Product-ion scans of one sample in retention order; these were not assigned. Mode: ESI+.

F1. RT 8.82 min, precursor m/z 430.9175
90.9713 37
158.9619 100
158.9950 10
159.9651 41
161.1604 12
167.0675 32
187.0888 38
226.9525 61
252.1226 34
267.0537 15
275.1275 23
300.8981 24
303.2120 24
311.2947 23
312.3033 33
317.8707 27
322.8791 28
341.2497 32
345.8533 32
429.3269 39

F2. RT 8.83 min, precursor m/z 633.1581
158.9598 12
179.0700 23
226.9538 100
235.0876 8
274.0557 15
277.0653 15
277.2144 20
288.9197 23
293.1739 19
294.9348 13
301.2158 18
310.2702 17
310.9051 19
363.2170 20
369.1465 13
376.8954 14
379.9306 14
433.2546 10
443.8236 14
446.8727 16
450.8361 18
470.8206 25
502.8185 22
502.8899 15
503.8275 8
515.4457 16
521.6272 14
527.2375 15
576.7702 13
621.4464 14
631.2184 10
631.5140 13
633.1547 81

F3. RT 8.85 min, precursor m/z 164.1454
106.0556 23
107.0747 18
120.0831 44
124.0703 25
134.1001 72
135.1068 100
135.1448 8
136.1059 20
146.0908 15
148.1159 18
149.1176 21
164.1427 13

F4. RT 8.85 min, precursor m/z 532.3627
123.0416 33
175.1449 31
193.1642 37
200.9500 36
221.0445 24
226.9602 33
231.1586 24
247.1325 27
267.2164 36
295.0648 34
308.9150 18
329.2493 70
330.2525 34
330.9139 16
331.9066 17
381.3090 25
397.2368 72
398.2400 42
399.6895 16
399.8327 15
418.8772 23
419.2928 19
447.8029 25
463.2039 16
464.2110 18
465.2234 64
466.2322 34
466.9077 22
473.0515 18
475.2833 21
517.5716 20
529.3852 21
530.3770 29
530.4321 31
530.5466 18
532.3640 100

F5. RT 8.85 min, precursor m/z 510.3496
135.0084 24
146.9942 31
227.2568 11
237.1150 19
253.1158 33
267.1903 24
285.1333 26
288.9163 28
304.9785 16
308.9081 17
314.1701 33
322.6717 17
324.2180 21
329.2510 20
337.6673 22
341.8198 11
341.9412 7
343.2452 21
350.3313 20
356.9217 23
364.2608 24
371.9547 20
373.2416 25
382.8378 26
383.0832 21
425.2103 8
439.0818 29
441.2112 13
452.2486 7
467.8112 13
467.8887 38
470.3241 29
474.0692 30
493.2032 31
508.5495 19
510.3472 100

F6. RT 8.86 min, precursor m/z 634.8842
139.0409 11
144.8881 11
195.1386 10
226.9547 41
253.1348 8
270.2799 8
292.9150 11
294.9403 12
308.1635 13
327.2243 9
329.0954 8
329.2480 100
330.2529 18
331.2652 10
333.3076 12
358.3044 8
362.9245 17
363.9342 9
375.1434 9
398.2306 12
427.8120 10
439.2278 9
466.2156 14
478.9000 10
489.2334 11
497.8372 10
501.1966 10
554.8249 11
565.3610 11
566.9047 9
571.3105 9
615.2010 14
631.4285 9
632.4641 10
633.1481 10
633.3603 8

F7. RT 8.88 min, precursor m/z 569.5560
95.0866 43
97.1057 15
103.0763 15
111.1240 19
117.0952 21
123.1167 21
125.0965 16
139.1535 14
142.0917 20
151.1526 30
153.1696 16
155.0721 14
160.9634 14
163.1473 14
169.1964 14
177.1630 15
222.1258 14
223.0968 20
226.9546 29
228.9581 18
229.9620 14
230.0314 16
239.0896 17
249.2675 18
257.1243 18
267.2712 42
274.9229 19
285.2823 100
286.2838 25
292.3158 16
303.2928 32
329.2543 19
391.8542 14
436.1135 16
509.4314 19
529.3921 19

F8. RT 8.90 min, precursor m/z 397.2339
121.0869 47
137.0626 43
147.1173 22
194.9385 34
196.7684 4
217.1208 38
230.0585 34
233.1205 25
255.1177 29
275.1176 43
287.1194 23
329.2522 100
338.1539 29
341.2424 14
395.2101 27

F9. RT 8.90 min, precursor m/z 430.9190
133.0867 20
158.9667 100
187.0534 4
211.1016 12
226.9553 51
228.9581 11
233.2390 5
250.8728 19
265.0217 17
296.9171 14
297.1229 14
300.8899 18
311.2947 15
317.1402 15
321.2469 11
322.8648 14
327.1559 19
339.2343 18
355.1980 15
360.2570 22
363.2701 7
371.1912 18
391.2163 14
392.2128 12
409.2110 13
409.2432 13
429.2086 11
429.2787 6
429.3241 16

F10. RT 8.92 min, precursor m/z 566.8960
133.1073 15
158.9664 39
226.9549 100
227.1818 4
227.9774 11
234.9015 6
254.2855 15
282.2873 16
285.2845 12
292.9116 17
294.9554 9
300.9015 14
303.2987 12
329.2470 11
333.1732 14
340.8822 11
342.1584 12
345.7127 8
347.9142 10
362.8529 10
398.2306 10
402.8549 13
428.3267 12
454.8340 13
465.9363 14
466.9507 11
467.2604 4
483.1776 21
506.3212 15
516.8383 17
532.3680 11
532.8641 19
533.3374 12
550.3898 12
564.6514 9
565.3657 9

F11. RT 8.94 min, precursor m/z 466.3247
158.9674 37
195.1164 35
242.9132 41
262.9229 21
263.8954 4
265.1124 11
277.1017 44
277.1448 23
300.0529 41
314.8618 38
329.2543 32
330.2508 26
330.8867 27
331.9102 26
337.1738 38
339.2124 20
342.8430 41
353.2603 36
355.2581 29
387.1371 37
391.2006 38
397.2278 59
398.2465 33
404.3302 32
427.3552 33
437.2863 11
438.1857 47
464.3482 41
466.3274 100

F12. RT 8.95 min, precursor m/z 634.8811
158.9623 22
200.9584 13
226.9543 100
233.0172 12
249.1546 16
249.1829 11
251.0935 8
277.1581 15
292.9184 12
293.1432 17
311.2385 15
329.2434 13
338.1136 10
339.2490 10
362.9313 15
367.2066 15
367.2638 11
377.3438 10
381.3012 12
390.8582 9
412.8423 9
416.8878 12
428.8211 12
430.8470 20
510.5685 9
512.8014 14
528.7970 16
541.1423 17
544.8431 10
573.1815 10
591.5852 15
603.4405 11
618.7751 13
624.8395 12
632.3640 19
632.4390 8

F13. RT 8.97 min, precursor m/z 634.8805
123.0394 25
158.9674 54
176.9802 22
185.0826 27
209.0795 26
226.9506 100
277.1813 19
282.3274 32
290.1659 24
296.9960 18
323.1617 29
329.2494 55
331.1746 20
333.1986 21
337.9270 22
339.2820 30
343.2231 25
349.2072 20
366.8749 18
374.8158 16
377.7459 20
381.2779 24
382.3123 29
384.8654 23
389.1917 21
390.8700 25
392.9897 36
403.3224 20
424.8288 18
455.2755 26
477.3247 26
516.3860 18
536.5042 22
575.3515 26
633.1700 26
633.3553 24

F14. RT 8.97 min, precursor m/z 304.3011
187.1569 100

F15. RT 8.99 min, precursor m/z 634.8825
110.1191 26
174.9369 10
175.0291 17
193.0868 18
226.9539 100
227.2418 6
227.9474 16
228.9537 15
247.9278 15
253.0304 14
278.1861 19
294.9401 21
295.1194 17
323.3084 20
329.2434 19
337.1190 17
338.1209 9
371.2142 13
390.8571 19
398.8782 11
430.9350 16
431.2850 16
437.1947 8
452.8286 11
458.8410 12
468.8448 15
493.4552 17
494.4991 15
496.3152 15
500.8034 15
502.2028 15
504.3548 5
526.8264 17
535.4399 10
576.3497 11
633.3303 20

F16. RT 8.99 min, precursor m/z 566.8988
90.9758 43
103.9145 27
113.9423 41
135.0754 22
142.9566 29
158.9669 42
161.1983 9
221.1865 20
226.7471 31
226.9529 100
230.9318 26
238.1121 17
263.1168 23
267.1513 28
270.1523 23
279.2161 31
298.8957 31
300.2184 18
312.3349 19
313.2184 27
322.8934 19
324.8848 22
327.3467 23
390.8526 23
392.8753 33
405.3072 24
410.1939 39
430.9214 22
450.8361 20
482.7971 9
491.1899 15
492.4477 24
522.1455 23
529.2547 23
529.8088 21
565.3527 20

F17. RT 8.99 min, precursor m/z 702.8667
135.0037 43
226.9525 36
229.1147 28
339.2930 29
350.2866 39
360.8389 51
362.9249 65
363.2284 37
363.3080 34
375.3207 30
408.3620 35
430.9274 100
431.9241 44
435.2743 55
463.3966 39
473.8049 38
495.3137 56
496.8652 37
498.9122 41
499.9709 51
501.1954 26
522.8005 38
528.8427 40
534.5284 29
548.8268 25
561.5203 32
567.3928 45
586.9088 24
608.8203 35
617.8003 36
622.8115 39
635.3904 25
684.3684 46
699.4395 40
700.2924 40
700.4838 32

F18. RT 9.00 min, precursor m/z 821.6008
135.0084 32
158.9598 45
184.0726 32
200.9528 34
213.9507 29
226.9650 44
232.9018 36
235.0937 25
328.9366 25
351.1774 23
362.9553 24
405.2551 29
414.8951 23
427.2524 29
493.2032 19
500.8434 27
511.9365 23
530.8813 20
558.4733 22
596.3093 24
600.7643 32
604.8101 25
638.5900 29
656.7112 22
672.3120 43
694.2910 44
708.7390 21
708.7814 27
714.5045 22
727.8389 36
734.5011 25
756.5461 34
761.3325 22
818.6292 24
819.4274 23
821.6002 100

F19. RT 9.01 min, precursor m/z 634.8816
90.9789 18
137.1325 19
158.9649 50
159.0477 6
164.1427 22
166.0863 17
200.9528 16
226.9525 100
227.9643 24
242.9269 20
279.1163 17
281.9430 12
294.9383 14
305.2705 23
312.8760 18
337.9160 11
349.1403 10
362.9288 19
390.8582 13
403.2824 13
411.2305 16
430.8553 10
430.9173 20
452.8116 9
480.8225 7
495.2871 22
495.3226 11
497.3222 15
499.3303 18
501.1642 11
520.9047 16
590.3032 15
590.3515 13
602.7904 22
618.5079 18
633.2451 5

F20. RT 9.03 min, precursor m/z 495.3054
137.0277 7
158.9665 15
181.0810 6
207.0327 7
221.9301 7
226.9576 9
249.1672 7
260.9262 5
270.0967 2
285.1736 7
289.9354 5
310.9086 6
322.8806 6
346.8496 6
357.8435 7
371.8664 6
382.8378 3
387.2585 5
401.8409 6
413.1902 9
428.7346 4
429.3364 4
472.7961 6
489.7706 3
489.9424 7
490.0349 7
490.9297 5
493.3138 4
495.3054 100

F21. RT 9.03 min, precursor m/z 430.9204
124.0038 5
158.9640 100
158.9874 28
181.0784 32
192.0842 45
226.0374 36
236.2394 31
251.1345 28
300.8889 27
302.1698 9
302.2840 19
307.1651 32
342.2762 33
371.1721 44
390.3468 35
392.6623 13
429.3147 61

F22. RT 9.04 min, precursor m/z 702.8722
158.9693 27
184.0713 13
195.0054 27
197.0141 17
226.9512 100
232.0643 14
235.0998 15
235.1334 25
239.1266 14
281.1816 18
292.0096 17
294.9398 24
301.8793 22
308.9220 13
311.1472 16
329.2506 17
340.2945 13
362.9294 70
363.9456 16
376.2698 28
381.2905 15
385.0957 20
397.1828 18
430.9108 16
463.7994 28
478.8477 14
500.1489 15
502.7962 20
518.8129 17
519.1620 18
532.4002 24
560.5210 15
561.5251 22
626.8360 17
635.4656 19
659.4885 23

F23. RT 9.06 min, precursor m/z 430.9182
109.1011 48
109.8749 15
110.1004 25
158.9656 100
160.9685 22
200.1130 27
200.9556 19
226.9538 24
235.0967 24
240.9180 17
278.9102 19
311.2947 18
317.2359 15
321.1577 17
360.1890 19
386.2409 16
400.2586 18

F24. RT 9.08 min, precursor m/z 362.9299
90.9789 23
121.1000 16
149.0256 21
158.9639 100
159.9072 9
226.9438 24
232.0612 15
263.1943 20
282.8694 18
298.8922 13
300.8919 64
306.2032 11
315.1374 27
346.2235 18
361.1755 33
361.2233 24
361.2852 16

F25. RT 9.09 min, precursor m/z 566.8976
90.9831 12
158.9636 26
194.0892 11
197.1315 13
211.0900 9
224.0311 11
226.9528 100
227.7971 5
227.9594 14
230.9287 10
240.1432 16
266.2056 14
292.9150 9
294.9444 10
323.8776 9
340.8932 17
362.0232 11
368.8687 16
374.3805 3
379.1358 8
379.1707 8
390.8621 8
397.2978 11
431.2643 14
431.2974 4
457.2522 10
458.8538 11
505.3162 5
514.8089 17
558.1300 6
563.3469 14
565.3420 9
565.3752 11

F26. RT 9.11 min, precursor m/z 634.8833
129.0562 14
133.9836 15
158.9667 23
183.0144 14
206.9153 11
226.9550 100
227.9635 13
231.9278 13
249.1766 14
277.1481 10
294.8699 11
294.9423 19
296.1734 5
296.8417 4
301.2158 10
307.1511 16
327.1379 14
339.2710 9
353.2316 3
362.9283 7
368.8789 12
381.2973 10
394.8659 8
418.9343 13
429.3241 20
458.8538 13
497.2690 11
507.2731 5
550.8148 7
575.3515 13
578.6405 4
590.8062 8
617.5085 6
630.7285 6
632.3790 10
633.3653 11

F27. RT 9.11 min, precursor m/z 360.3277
120.0838 14
155.9680 41
158.9603 100
178.0913 35
225.0749 42
226.9612 58
238.1397 38

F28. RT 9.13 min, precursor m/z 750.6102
128.9522 4
129.0908 6
151.1150 6
184.0772 5
225.7921 4
226.9533 7
294.9468 4
301.1429 15
345.2466 4
352.9062 4
360.3174 5
361.2738 4
366.9054 5
376.8993 4
412.1714 5
412.3209 4
413.2701 100
414.2736 28
414.3480 6
414.4371 5
414.8910 6
415.2798 12
415.3236 4
416.4207 4
417.3863 5
429.8727 4
439.8620 4
454.2909 5
498.8546 5
545.4564 4
632.8145 4
686.8488 4
709.3802 4
718.8521 4
746.8338 4
747.8294 4

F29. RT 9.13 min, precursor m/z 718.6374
184.0800 50
185.0771 17
193.0785 20
226.9574 19
228.9671 20
235.1273 16
242.9295 25
267.1123 26
294.9519 16
310.9120 20
310.9366 33
321.1506 21
331.8885 38
360.3252 100
362.8416 19
378.3029 24
378.3387 20
378.9149 19
379.3025 16
380.3575 22
381.3036 59
381.3445 20
381.7249 19
382.3014 77
383.2312 21
385.1919 20
398.8702 18
402.8469 18
403.2344 19
416.9013 17
421.8559 19
444.8766 34
466.8766 17
547.5175 26
577.5256 19
673.1844 19

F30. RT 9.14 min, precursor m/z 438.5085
123.0438 12
187.2249 4
195.1247 3
214.2477 5
214.2681 4
226.9509 2
242.2884 4
244.1631 1
256.9009 4
265.9556 3
300.8877 3
324.8741 4
342.8877 4
354.1711 3
357.6816 3
357.7306 2
370.8922 4
373.1685 3
394.3085 3
395.8275 5
411.2749 3
421.2144 4
435.4778 1
438.5094 100
